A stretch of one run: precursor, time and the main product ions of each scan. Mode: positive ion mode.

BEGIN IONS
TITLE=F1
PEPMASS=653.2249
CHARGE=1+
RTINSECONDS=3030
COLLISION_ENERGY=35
272.1644 100
521.1440 78
271.0314 74
273.1600 65
522.1113 63
324.1822 45
636.3770 43
520.1491 42
635.3588 34
311.1334 32
323.2287 25
507.2335 22
325.1387 21
313.3034 19
295.1478 16
618.6447 13
366.1614 13
624.1950 13
468.2567 11
377.1575 10
432.2490 9
291.2113 8
END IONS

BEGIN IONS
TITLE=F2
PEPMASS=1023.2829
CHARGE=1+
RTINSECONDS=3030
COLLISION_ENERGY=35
979.4149 100
872.6908 88
803.3770 75
779.9868 70
1004.5183 70
END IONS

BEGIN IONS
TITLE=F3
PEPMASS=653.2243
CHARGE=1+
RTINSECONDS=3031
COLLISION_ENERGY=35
272.0892 100
520.1404 98
271.0962 98
519.2664 29
323.2669 26
521.2354 24
623.1832 19
313.1008 18
273.0948 15
311.2648 13
617.2946 12
295.1884 11
325.2151 10
635.3112 10
566.1588 10
587.2293 9
605.2482 7
291.2245 7
401.2769 6
434.1384 6
431.2551 6
634.6740 6
END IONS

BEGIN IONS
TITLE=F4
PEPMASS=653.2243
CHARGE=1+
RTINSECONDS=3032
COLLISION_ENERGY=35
323.1582 100
521.1885 75
271.1485 67
623.1558 63
313.1356 58
272.1748 47
635.1661 46
273.1616 45
325.2890 41
295.1840 36
311.2232 32
617.2199 30
605.2444 26
291.2700 24
587.2408 23
520.2026 19
401.1802 19
341.0895 15
365.2859 13
599.2437 13
283.1314 12
437.2318 10
END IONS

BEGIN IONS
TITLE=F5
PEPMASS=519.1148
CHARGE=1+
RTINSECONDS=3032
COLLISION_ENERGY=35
271.0953 100
433.0960 4
501.3058 1
END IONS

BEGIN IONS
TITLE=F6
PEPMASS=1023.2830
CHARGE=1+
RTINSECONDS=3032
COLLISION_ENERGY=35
900.3540 100
892.5333 95
979.6523 85
986.4761 85
978.6274 74
891.7222 69
739.3442 59
605.5872 59
1004.2472 44
833.4464 44
END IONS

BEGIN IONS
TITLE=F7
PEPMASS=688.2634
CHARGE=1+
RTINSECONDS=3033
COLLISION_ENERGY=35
652.9210 100
438.5374 29
558.2451 23
623.1526 18
621.9547 16
325.1694 14
380.2920 12
669.2796 12
670.4849 11
597.6312 10
358.8912 8
375.3595 8
381.3807 7
652.0714 7
352.8820 7
313.2605 6
323.1396 5
673.5475 5
488.4025 4
626.7143 4
655.5173 4
503.4592 4
END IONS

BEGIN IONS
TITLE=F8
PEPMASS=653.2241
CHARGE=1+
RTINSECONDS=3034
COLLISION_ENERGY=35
323.1812 100
623.1245 65
313.1450 59
325.1986 47
295.1117 39
311.2118 38
635.1950 27
617.2460 23
605.1882 21
291.2567 21
587.1295 19
521.1722 19
271.1310 18
341.1890 17
401.1876 17
272.2794 14
365.1862 13
419.2089 12
283.1662 10
273.2059 10
599.2710 9
437.2279 8
END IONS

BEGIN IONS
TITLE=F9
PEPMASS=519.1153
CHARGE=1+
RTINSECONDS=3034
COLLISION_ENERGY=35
271.0819 100
433.1447 6
501.2750 1
END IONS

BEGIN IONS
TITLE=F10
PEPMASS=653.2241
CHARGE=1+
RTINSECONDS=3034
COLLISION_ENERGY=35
637.2601 100
314.1406 90
324.2908 82
325.1398 77
313.1431 70
323.2355 55
625.3348 50
296.2468 38
295.0003 37
619.2206 26
589.3752 25
459.1929 25
402.2918 24
315.1932 24
607.2955 24
447.3478 23
523.3931 22
361.4338 20
421.2394 19
279.1782 19
385.2661 18
433.4467 16
END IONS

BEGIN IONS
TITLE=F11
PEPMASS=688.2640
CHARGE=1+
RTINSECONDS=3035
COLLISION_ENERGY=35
652.6032 100
653.2763 54
670.1518 52
558.3633 39
670.8472 37
621.9810 35
623.2088 33
669.2574 29
428.7138 29
438.8038 27
380.4131 24
516.3030 24
325.1321 22
625.4796 16
643.4240 16
512.3270 15
678.2668 14
496.0176 13
587.1678 13
679.1702 13
601.3098 13
241.2612 12
END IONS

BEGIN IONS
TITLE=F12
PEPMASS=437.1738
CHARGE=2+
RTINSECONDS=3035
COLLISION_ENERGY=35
428.2203 100
362.8180 58
427.2957 52
371.7997 36
363.6721 30
398.9153 17
308.1945 10
564.2875 9
418.3104 8
372.8442 7
419.3635 4
390.6297 4
742.2606 4
404.6141 4
566.3594 4
178.9751 3
724.3774 3
130.0229 3
725.3636 3
389.6665 3
298.3294 3
693.3341 3
END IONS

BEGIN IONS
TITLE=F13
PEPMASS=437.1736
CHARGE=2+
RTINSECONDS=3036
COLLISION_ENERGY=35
428.2156 100
362.8100 62
371.7671 35
427.2513 30
363.7155 23
398.7313 17
308.1075 11
564.3622 9
418.2824 6
372.8567 5
419.3406 5
179.0321 4
742.3583 4
353.9585 4
389.7450 3
566.3084 3
548.3807 3
568.1918 3
320.3860 3
129.9716 3
693.3328 2
725.3890 2
END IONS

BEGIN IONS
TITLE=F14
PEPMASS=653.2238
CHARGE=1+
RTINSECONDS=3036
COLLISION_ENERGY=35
625.1870 100
314.1688 59
607.1307 58
313.3765 57
323.1486 51
637.2988 51
324.2237 41
325.2599 40
589.2803 28
327.3247 23
311.2119 23
601.2477 21
326.3941 21
459.1918 21
294.9269 17
403.0942 16
367.3459 15
279.2468 14
296.2227 14
340.9929 13
619.3976 13
551.9689 11
END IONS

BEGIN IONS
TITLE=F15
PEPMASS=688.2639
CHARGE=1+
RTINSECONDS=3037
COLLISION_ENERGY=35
437.8462 100
438.7100 100
652.9991 92
643.9616 78
670.2512 75
555.0131 37
665.8005 36
621.6579 35
669.3229 35
466.8080 34
612.7573 32
628.3571 29
544.3936 29
634.6345 25
543.4348 25
484.2019 20
380.2855 19
335.7042 17
431.3486 17
485.5093 16
559.6125 16
327.2474 15
END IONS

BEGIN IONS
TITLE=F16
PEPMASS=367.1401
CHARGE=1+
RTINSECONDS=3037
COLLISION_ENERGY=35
205.0224 100
187.1298 2
349.2165 1
END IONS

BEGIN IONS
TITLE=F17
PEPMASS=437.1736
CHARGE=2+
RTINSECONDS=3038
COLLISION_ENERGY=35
428.1738 100
363.7008 17
362.8212 11
371.9597 7
582.2220 4
308.0347 4
398.9208 4
419.3233 3
372.8311 3
145.0345 2
390.7051 2
564.3704 2
548.3369 2
179.0902 1
405.6111 1
274.1041 1
428.8497 1
566.4319 1
END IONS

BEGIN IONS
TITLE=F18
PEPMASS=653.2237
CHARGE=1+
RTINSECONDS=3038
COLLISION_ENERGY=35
325.1835 100
323.1498 77
625.3334 77
637.3313 76
324.1445 68
314.0641 62
315.2375 60
313.1395 58
589.0065 56
295.1840 49
607.3918 41
619.2691 36
327.1617 35
272.1707 28
311.1426 23
601.0167 21
582.0452 20
403.3483 17
421.2247 17
391.1551 16
297.2362 16
312.1711 16
END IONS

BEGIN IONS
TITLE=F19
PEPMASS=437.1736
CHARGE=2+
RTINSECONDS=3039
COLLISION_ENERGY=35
428.2458 100
363.7935 17
582.1992 4
145.0047 2
405.7904 2
419.4828 2
372.7152 2
390.7679 1
548.3632 1
274.0454 1
308.1479 1
END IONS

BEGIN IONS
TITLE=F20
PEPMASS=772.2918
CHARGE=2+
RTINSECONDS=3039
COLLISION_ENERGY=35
873.4023 100
871.2551 53
652.9228 38
677.0270 29
724.9543 28
872.4309 28
725.9980 12
678.1580 10
623.1255 9
754.2684 7
753.2897 6
311.2561 5
323.2135 5
744.3555 5
325.2569 4
706.9748 3
313.1984 3
569.1580 3
654.0355 3
341.1384 2
436.2289 2
463.2239 2
END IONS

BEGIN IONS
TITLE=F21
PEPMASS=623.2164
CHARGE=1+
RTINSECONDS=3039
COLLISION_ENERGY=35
401.2839 100
587.2335 71
605.3199 67
419.3218 47
283.1542 30
323.2556 28
437.2332 22
604.7097 21
377.1869 21
309.2144 21
335.3047 17
313.0821 16
311.2950 14
455.2728 13
333.2950 12
295.2458 10
321.2895 10
373.2178 9
253.2087 8
569.3405 8
303.3583 8
347.2769 8
END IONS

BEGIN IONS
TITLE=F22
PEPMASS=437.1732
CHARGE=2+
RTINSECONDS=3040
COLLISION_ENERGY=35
428.2665 100
363.7716 17
582.2440 6
145.0246 2
405.6924 2
372.6427 2
274.1222 2
419.3846 2
390.7455 2
308.1120 1
548.3481 1
354.9741 1
453.1941 1
END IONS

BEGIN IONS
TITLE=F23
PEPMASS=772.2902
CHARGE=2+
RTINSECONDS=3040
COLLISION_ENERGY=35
873.3083 100
653.0264 27
871.2484 26
725.0025 20
872.2941 13
677.1445 11
726.0832 9
623.0413 7
678.0764 6
744.2114 6
325.2632 5
323.1862 4
753.2723 4
855.3981 4
754.3130 3
311.1970 3
437.2580 3
313.0995 3
428.2681 3
587.1423 2
709.1991 2
652.3132 2
END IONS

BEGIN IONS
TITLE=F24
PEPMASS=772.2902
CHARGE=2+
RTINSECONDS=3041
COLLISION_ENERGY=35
873.3373 100
653.0240 25
872.6822 11
623.2172 7
744.3246 5
323.1723 4
325.2412 3
437.3505 3
311.2188 3
725.9658 3
855.4195 2
871.4018 2
313.0515 2
341.0515 2
678.1883 2
754.2188 2
428.3308 1
605.1736 1
END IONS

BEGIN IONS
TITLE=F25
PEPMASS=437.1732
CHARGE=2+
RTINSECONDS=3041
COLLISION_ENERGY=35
428.3867 100
363.8904 15
582.2626 6
405.9025 3
145.0271 3
274.1200 2
583.2065 2
372.7108 2
390.9532 1
308.1414 1
453.2560 1
429.2480 1
END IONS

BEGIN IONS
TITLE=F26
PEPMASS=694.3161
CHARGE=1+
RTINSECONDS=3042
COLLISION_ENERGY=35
516.3424 100
676.3768 90
650.3530 34
494.4072 24
677.3945 21
316.3533 21
421.4279 19
383.3427 17
675.2584 16
271.0657 15
377.4136 15
632.3442 14
565.3431 12
519.1512 11
325.3287 11
365.2261 11
521.4192 11
659.1920 11
237.2542 11
496.3572 11
548.3967 10
481.3774 10
END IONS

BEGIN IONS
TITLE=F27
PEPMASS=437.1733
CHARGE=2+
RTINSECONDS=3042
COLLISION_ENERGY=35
428.2654 100
363.7921 18
582.2321 9
145.0143 4
274.1454 3
405.7833 3
390.7624 2
453.2905 2
372.7780 2
354.9197 2
419.4306 2
548.2570 1
308.2048 1
END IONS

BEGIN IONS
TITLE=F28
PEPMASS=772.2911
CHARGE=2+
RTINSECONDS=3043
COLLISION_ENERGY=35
873.3174 100
653.1123 24
871.2540 15
725.1081 12
872.5433 10
677.0404 10
623.1900 8
744.2112 7
726.0699 7
323.2104 4
855.3696 4
678.1550 4
437.2300 4
311.2020 4
754.3533 4
652.4343 3
325.3005 3
313.1058 3
753.4750 3
447.2667 2
587.2291 2
419.3079 2
END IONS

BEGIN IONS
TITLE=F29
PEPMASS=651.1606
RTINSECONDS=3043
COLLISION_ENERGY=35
271.0575 100
519.1077 68
565.2325 5
433.1732 5
475.2285 4
403.2819 2
633.3668 1
501.2856 1
END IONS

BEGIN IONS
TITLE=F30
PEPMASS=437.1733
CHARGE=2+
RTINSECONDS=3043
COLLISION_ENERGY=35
428.3946 100
363.9330 16
582.2158 8
144.9833 4
583.2183 3
274.1719 3
372.8393 3
405.7417 2
453.1530 2
406.3569 1
429.3241 1
355.0027 1
419.4906 1
308.2325 1
390.7083 1
END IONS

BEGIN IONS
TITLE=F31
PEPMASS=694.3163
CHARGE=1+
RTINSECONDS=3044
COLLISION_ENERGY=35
516.3508 100
676.3924 87
650.5300 30
494.3056 27
677.3818 23
316.3222 22
421.4081 19
377.2944 16
383.2001 16
632.4081 13
565.3869 12
271.1545 11
496.3889 11
437.3561 11
521.3430 11
325.3073 10
548.3768 10
365.3290 10
481.3763 10
675.2803 10
419.3337 10
519.1935 9
END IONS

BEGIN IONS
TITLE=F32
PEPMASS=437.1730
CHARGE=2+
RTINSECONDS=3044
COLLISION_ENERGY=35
428.3432 100
363.8818 15
582.2347 10
145.0277 4
405.9547 4
274.1735 3
583.2450 2
390.9302 2
453.2058 2
372.7030 1
308.1910 1
419.3188 1
548.3423 1
END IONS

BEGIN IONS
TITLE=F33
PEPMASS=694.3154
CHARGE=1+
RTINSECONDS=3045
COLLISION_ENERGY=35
516.3553 100
676.4079 92
650.4528 33
494.3330 25
316.2318 24
677.4191 22
421.3282 20
377.3959 18
632.4616 16
383.2908 15
565.3895 13
325.3356 12
365.3831 12
659.4979 11
237.2115 11
521.4470 11
496.3215 10
437.3561 10
675.3235 10
548.3780 10
512.3762 10
498.3806 9
END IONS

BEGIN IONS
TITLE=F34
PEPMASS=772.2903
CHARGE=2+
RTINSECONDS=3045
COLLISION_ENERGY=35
873.2675 100
653.0410 20
623.2546 6
744.4000 5
323.1831 4
437.2403 4
325.2458 3
311.1707 3
313.1060 2
855.3908 2
652.4365 2
428.2800 2
726.2137 2
754.2855 2
341.0104 1
678.1626 1
447.4360 1
605.2089 1
END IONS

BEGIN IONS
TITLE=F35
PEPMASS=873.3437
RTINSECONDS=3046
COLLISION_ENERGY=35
744.3985 100
726.2880 71
855.3350 62
597.2253 37
615.3611 28
453.3188 24
743.6987 13
582.2697 12
419.3419 11
708.3286 11
579.4156 9
566.3579 7
811.5361 5
548.3469 4
837.4269 4
798.2637 3
437.3614 2
275.2218 2
274.1476 2
614.7430 2
651.4318 2
507.2972 2
END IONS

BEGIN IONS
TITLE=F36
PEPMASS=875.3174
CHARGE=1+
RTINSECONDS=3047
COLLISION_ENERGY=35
745.3185 100
727.3726 53
856.3612 48
746.4080 39
598.3818 24
616.2628 21
857.3227 21
728.3417 19
744.2664 17
454.3033 12
599.3538 12
615.3167 10
453.3126 10
726.5550 9
617.2348 8
709.3890 8
583.2800 7
597.3901 7
455.3082 6
582.3240 5
420.3494 5
566.3643 4
END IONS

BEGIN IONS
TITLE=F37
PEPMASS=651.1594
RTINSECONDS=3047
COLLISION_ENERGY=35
271.0880 100
519.2348 65
565.2055 6
433.2098 5
475.1945 4
403.2026 2
633.3786 2
501.1880 1
END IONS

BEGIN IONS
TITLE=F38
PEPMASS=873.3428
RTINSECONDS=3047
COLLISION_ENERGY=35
744.2451 100
726.2662 58
855.5028 42
597.3286 34
615.2693 26
453.2637 22
582.3646 12
854.8782 10
708.3659 10
419.3434 9
579.3901 7
566.3791 6
837.3635 4
548.3771 4
798.3188 4
811.4703 3
651.4161 3
275.2620 3
507.3362 3
274.0524 2
600.4029 2
682.5327 2
END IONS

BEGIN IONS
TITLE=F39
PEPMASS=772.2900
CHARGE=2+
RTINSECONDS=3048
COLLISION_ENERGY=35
873.2604 100
652.9566 24
623.2179 6
744.3889 5
323.1853 5
437.1681 4
325.2783 3
313.1193 3
855.3503 3
311.1472 3
726.2024 2
754.3113 2
447.3041 2
428.2978 2
643.2899 1
295.1047 1
605.1192 1
341.0983 1
871.3141 1
678.1038 1
END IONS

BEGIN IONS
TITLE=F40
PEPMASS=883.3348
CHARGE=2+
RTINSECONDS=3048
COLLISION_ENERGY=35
850.8812 100
720.3287 65
736.2236 65
864.4637 53
754.7888 45
844.8196 37
317.8930 37
END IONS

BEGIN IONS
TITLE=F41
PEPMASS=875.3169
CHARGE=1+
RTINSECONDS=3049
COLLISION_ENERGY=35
745.2856 100
746.2896 56
856.2971 48
727.3800 38
857.3391 30
728.4166 28
744.2818 25
598.3448 24
726.7170 20
615.4854 17
616.3257 16
709.3806 14
454.2703 12
599.4668 12
453.3940 11
455.2352 8
583.3615 8
617.2950 8
580.4332 7
597.3149 7
419.2892 7
812.5372 5
END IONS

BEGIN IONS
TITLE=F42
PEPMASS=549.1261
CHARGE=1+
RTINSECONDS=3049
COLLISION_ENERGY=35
301.1313 100
463.1233 26
505.2070 5
255.1656 4
417.1577 3
531.2598 3
END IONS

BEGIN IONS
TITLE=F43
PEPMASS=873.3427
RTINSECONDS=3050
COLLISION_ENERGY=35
744.2127 100
855.3464 58
726.2982 53
597.3683 30
453.2572 29
615.2910 25
579.3068 10
708.3397 9
419.2343 9
582.3249 8
566.3165 5
548.2787 4
837.4290 4
507.4400 3
811.5577 3
275.2017 3
274.1847 3
651.3839 2
350.2263 2
437.3566 2
669.3364 1
435.3264 1
END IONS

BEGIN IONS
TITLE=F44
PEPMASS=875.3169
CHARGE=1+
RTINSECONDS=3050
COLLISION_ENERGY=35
729.4589 100
747.3980 68
858.4016 53
746.3916 48
730.3542 45
859.4031 44
748.1904 37
519.4856 22
455.4848 19
711.2476 18
600.3713 18
618.3932 17
601.2564 17
581.6273 16
728.4888 14
790.6051 13
584.4216 11
617.0765 11
510.2094 10
845.0823 10
712.4528 10
849.7819 9
END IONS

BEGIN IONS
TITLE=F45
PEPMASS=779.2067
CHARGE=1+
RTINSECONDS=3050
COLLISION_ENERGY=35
519.1653 100
271.0861 85
433.1897 11
520.1810 8
531.1821 5
475.1839 4
693.2397 4
272.1630 4
501.2764 2
761.2996 2
521.2566 1
513.3028 1
313.1488 1
END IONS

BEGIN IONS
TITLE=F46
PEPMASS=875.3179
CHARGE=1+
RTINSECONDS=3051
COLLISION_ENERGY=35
745.3083 100
727.2791 66
746.4008 60
856.5331 52
598.3417 35
857.4799 32
728.4040 32
615.9397 23
454.3165 19
455.2582 18
744.3032 18
599.3112 15
597.3508 15
726.2361 12
453.2623 10
617.1758 10
582.5262 9
583.3168 7
709.4185 6
839.5923 6
567.1680 6
600.9655 5
END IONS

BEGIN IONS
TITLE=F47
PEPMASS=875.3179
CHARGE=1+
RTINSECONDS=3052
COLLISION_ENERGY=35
746.2974 100
857.4408 50
728.4554 38
747.3565 37
599.3568 36
617.2230 31
858.4979 28
745.2597 24
729.3705 21
454.3611 15
455.2350 14
710.3499 9
584.2664 9
600.2646 8
598.4727 7
550.2175 6
616.2659 6
580.8891 6
711.4398 6
453.4612 6
618.1822 5
727.1964 5
END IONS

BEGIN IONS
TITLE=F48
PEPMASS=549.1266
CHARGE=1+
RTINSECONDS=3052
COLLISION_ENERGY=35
301.1429 100
463.1343 27
505.2065 5
255.1320 5
531.0832 4
417.1739 3
END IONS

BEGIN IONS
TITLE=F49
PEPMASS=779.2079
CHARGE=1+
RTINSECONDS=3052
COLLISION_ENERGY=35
519.1749 100
271.1130 83
433.1095 9
520.1863 5
531.1296 5
475.1951 4
693.1663 4
272.1056 2
761.1749 2
313.1337 2
513.2632 1
501.1553 1
END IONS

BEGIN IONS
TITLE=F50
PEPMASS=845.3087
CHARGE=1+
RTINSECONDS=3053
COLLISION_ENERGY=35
827.4496 100
826.4280 74
519.4041 43
271.3119 36
800.1010 24
688.6459 24
365.4450 24
411.7236 24
680.5795 22
525.1586 20
781.5164 20
428.3743 20
595.6176 20
721.3353 18
305.1076 17
685.2326 17
755.3563 17
551.8047 17
559.3514 15
683.6871 15
769.9028 15
404.9945 15
END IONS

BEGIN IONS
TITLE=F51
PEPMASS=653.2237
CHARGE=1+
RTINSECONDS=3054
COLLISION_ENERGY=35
271.0714 100
272.0743 88
520.1722 86
521.1447 37
519.2782 27
323.2701 27
623.3234 24
273.1578 24
313.0833 23
635.2071 17
325.2115 14
295.2014 14
311.2426 12
617.2598 10
401.1393 9
587.3715 9
566.1769 6
291.2297 6
605.1420 6
567.1130 6
347.1403 5
599.2989 5
END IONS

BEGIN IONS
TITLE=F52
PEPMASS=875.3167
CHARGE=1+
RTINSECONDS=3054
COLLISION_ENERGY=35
746.4122 100
857.3582 74
745.7731 57
728.3245 57
747.3856 41
599.1804 37
858.3660 35
729.3288 30
581.4688 10
744.6743 9
566.4545 9
727.2938 8
617.1912 8
274.1586 7
598.3041 7
277.1379 7
597.3448 6
584.3881 6
455.3439 6
454.2169 5
653.3121 5
714.2901 5
END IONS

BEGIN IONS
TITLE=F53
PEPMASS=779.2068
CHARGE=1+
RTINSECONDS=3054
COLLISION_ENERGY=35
519.1717 100
271.0760 88
433.1857 9
531.2798 6
475.1834 4
693.1382 4
520.1662 3
501.1222 2
313.1335 2
761.2261 1
513.3444 1
272.1945 1
END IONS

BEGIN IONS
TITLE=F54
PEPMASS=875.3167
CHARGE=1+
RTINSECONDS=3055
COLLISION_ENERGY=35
747.3864 100
858.6099 74
859.4423 55
729.4064 32
803.2506 28
400.7067 28
745.2601 24
600.6060 23
463.1947 21
769.3693 20
582.4226 19
857.6342 17
714.0669 17
565.1970 17
798.2607 16
373.0169 14
833.0734 14
845.5264 14
508.1523 13
671.5275 13
618.1354 13
841.2484 12
END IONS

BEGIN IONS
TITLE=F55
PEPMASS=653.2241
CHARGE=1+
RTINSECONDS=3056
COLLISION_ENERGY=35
271.0760 100
272.1227 85
520.1801 75
323.1577 58
521.2476 50
623.2277 37
635.3256 34
313.1314 31
519.2906 31
273.1474 26
311.0942 24
325.2997 24
295.2222 17
401.3021 14
291.1208 12
419.3240 12
605.2543 12
365.1360 12
599.2210 11
617.3134 10
587.1611 9
341.0853 9
END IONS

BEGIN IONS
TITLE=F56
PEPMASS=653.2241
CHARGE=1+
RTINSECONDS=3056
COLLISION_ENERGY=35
323.1901 100
623.0850 71
313.0657 64
325.1757 53
311.2011 44
295.1577 38
291.2632 23
401.2734 21
605.2109 20
635.1616 19
341.1454 19
587.1769 17
617.2814 15
419.2764 14
365.2477 13
283.1897 9
437.3273 9
271.0915 8
431.1858 8
521.1584 8
335.2103 7
599.2012 7
END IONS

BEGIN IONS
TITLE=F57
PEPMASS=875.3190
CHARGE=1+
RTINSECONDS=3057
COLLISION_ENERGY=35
746.4114 100
857.4387 91
728.4368 41
858.4296 41
599.4350 30
729.4133 28
747.3651 21
745.6367 18
581.2715 15
714.5827 14
727.5859 13
617.4078 12
455.1995 12
618.3231 9
584.0488 9
709.4891 9
598.3980 7
531.0613 7
710.5075 7
465.3932 7
597.3858 6
290.3383 5
END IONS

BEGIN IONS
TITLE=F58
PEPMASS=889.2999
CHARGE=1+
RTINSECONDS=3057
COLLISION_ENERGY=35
741.4147 100
580.3257 70
739.4277 49
871.5192 49
742.2630 46
488.7889 45
671.2042 44
643.0167 43
809.2686 41
387.1157 35
601.2565 33
785.4050 31
572.4673 31
870.6529 31
747.2703 29
581.4708 28
857.5240 28
844.5235 24
694.1248 24
856.2631 22
757.6913 21
845.4875 20
END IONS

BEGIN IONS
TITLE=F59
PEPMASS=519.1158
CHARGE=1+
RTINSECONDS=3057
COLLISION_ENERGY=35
271.0846 100
433.1722 3
END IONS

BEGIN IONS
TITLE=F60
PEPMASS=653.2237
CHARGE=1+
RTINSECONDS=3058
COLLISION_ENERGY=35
272.0844 100
271.0910 89
323.2419 83
521.2527 68
520.1786 60
623.2266 54
313.1725 46
325.2025 45
295.1434 44
635.2979 44
273.2210 39
311.2119 36
617.2587 31
365.2045 23
605.1439 21
291.1924 20
519.1855 19
401.2944 16
341.0696 14
599.3937 11
566.1362 9
587.1802 9
END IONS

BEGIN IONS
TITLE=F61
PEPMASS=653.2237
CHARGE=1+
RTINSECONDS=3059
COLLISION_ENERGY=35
323.1901 100
313.0812 64
623.1450 63
325.1904 52
311.1765 46
295.1432 39
291.2661 23
605.1606 22
401.2026 21
341.0721 20
635.1465 17
587.1829 17
617.2381 14
419.2352 13
365.2500 12
521.1609 10
283.1143 8
431.2564 8
271.1227 8
437.2012 8
622.5024 7
335.2423 7
END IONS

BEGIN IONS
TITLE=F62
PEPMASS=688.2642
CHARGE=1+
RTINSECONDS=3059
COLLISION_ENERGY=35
669.3171 100
511.4296 64
540.1319 64
652.5093 61
551.3386 47
534.4558 44
419.2921 42
512.2632 40
274.9928 38
519.4620 37
419.9561 36
671.1691 33
447.5482 32
637.2740 30
548.2792 27
438.9631 27
589.8106 26
335.3340 26
542.2656 26
446.5192 26
623.0818 24
541.6546 24
END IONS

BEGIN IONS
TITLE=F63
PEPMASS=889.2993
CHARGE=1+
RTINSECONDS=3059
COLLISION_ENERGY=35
760.3752 100
826.4541 99
871.4215 70
742.2217 70
845.3780 65
566.2180 63
823.3079 55
745.3115 52
564.3786 50
859.0726 49
373.2565 49
697.3609 45
583.4047 42
619.4818 37
679.4411 37
857.4109 37
431.4808 37
862.4232 35
741.3850 32
691.5685 30
631.3251 30
611.7112 30
END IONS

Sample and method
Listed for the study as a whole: Petroselinum crispum, blank sample
MS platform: LTQ-FT (Thermo Fisher Scientific)
Sample: cultivar: Paramount; organism: Petroselinum crispum; tissue: root
Title: LC-MS analysis of parsley
